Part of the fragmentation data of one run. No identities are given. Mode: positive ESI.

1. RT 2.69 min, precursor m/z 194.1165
176.979 (100), 194.119 (70), 170.970 (60), 177.118 (45), 174.988 (35), 158.971 (32), 170.942 (32), 159.964 (25)

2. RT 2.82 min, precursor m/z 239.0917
209.046 (100), 179.002 (94), 120.080 (89), 180.099 (83), 181.156 (78), 220.019 (67), 192.097 (56), 221.990 (50), 204.886 (42), 181.081 (39)

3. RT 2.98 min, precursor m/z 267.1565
267.154 (100), 169.098 (18), 209.083 (14), 250.934 (14), 237.110 (14), 223.128 (13), 257.117 (12)

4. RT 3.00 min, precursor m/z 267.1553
267.155 (100), 185.115 (15), 250.931 (13), 235.012 (12), 240.938 (11), 177.028 (10), 207.053 (5)

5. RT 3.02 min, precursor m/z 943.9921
943.998 (100), 430.651 (22), 305.943 (22), 565.982 (20), 213.047 (16), 861.685 (12), 615.143 (12), 751.287 (11), 840.734 (11), 478.142 (9), 577.182 (9), 339.206 (8), 227.231 (3)

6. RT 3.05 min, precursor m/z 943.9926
943.995 (100), 832.262 (23), 754.834 (17), 669.304 (15), 937.094 (15), 858.957 (13), 636.772 (11), 734.666 (10), 807.033 (10), 937.569 (10)

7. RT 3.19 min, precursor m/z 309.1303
309.132 (100), 185.055 (26), 297.894 (22), 293.910 (21), 215.893 (20), 288.892 (20), 279.239 (15), 196.055 (14), 247.895 (14), 253.137 (14), 291.107 (14), 244.789 (13), 247.059 (13), 307.232 (13)

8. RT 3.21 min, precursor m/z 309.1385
309.141 (100), 291.134 (75), 292.137 (26), 261.916 (14), 236.099 (13), 293.129 (13), 167.097 (12), 299.901 (11), 307.113 (11), 301.901 (10), 214.900 (10), 114.059 (9), 235.082 (9), 275.128 (9)

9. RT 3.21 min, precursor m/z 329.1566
329.156 (100), 327.214 (12), 327.160 (11), 274.894 (9), 283.140 (9), 237.018 (9), 183.096 (8), 149.064 (7), 157.098 (7), 268.134 (7), 312.903 (7), 285.181 (7), 309.902 (6), 165.118 (6)

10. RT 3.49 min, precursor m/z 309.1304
309.132 (100), 307.195 (33), 221.928 (32), 256.023 (27), 248.903 (26), 156.014 (24), 291.107 (24), 241.101 (21), 156.076 (20), 291.189 (20), 203.088 (19), 212.870 (16), 307.111 (15), 175.138 (14)

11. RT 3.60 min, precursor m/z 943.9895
943.985 (100), 724.736 (38), 155.080 (28), 549.253 (25), 872.640 (25), 558.731 (23), 650.692 (23), 830.855 (22), 209.010 (21), 691.903 (21), 761.073 (21), 762.151 (20), 658.677 (18), 768.823 (18)

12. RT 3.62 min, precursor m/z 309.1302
309.131 (100), 164.106 (14), 139.010 (12), 266.139 (12), 287.925 (12), 291.192 (12), 304.975 (12), 155.070 (10), 307.146 (10), 216.913 (10), 273.180 (10), 302.875 (9), 289.137 (9), 292.959 (8)

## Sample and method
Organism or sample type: Homo sapiens
Mass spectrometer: maXis
Time: Week 6
Material: skin swab, upper back
Clinical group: healthy
Method: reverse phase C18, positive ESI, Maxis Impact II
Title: Lululemon clothes study
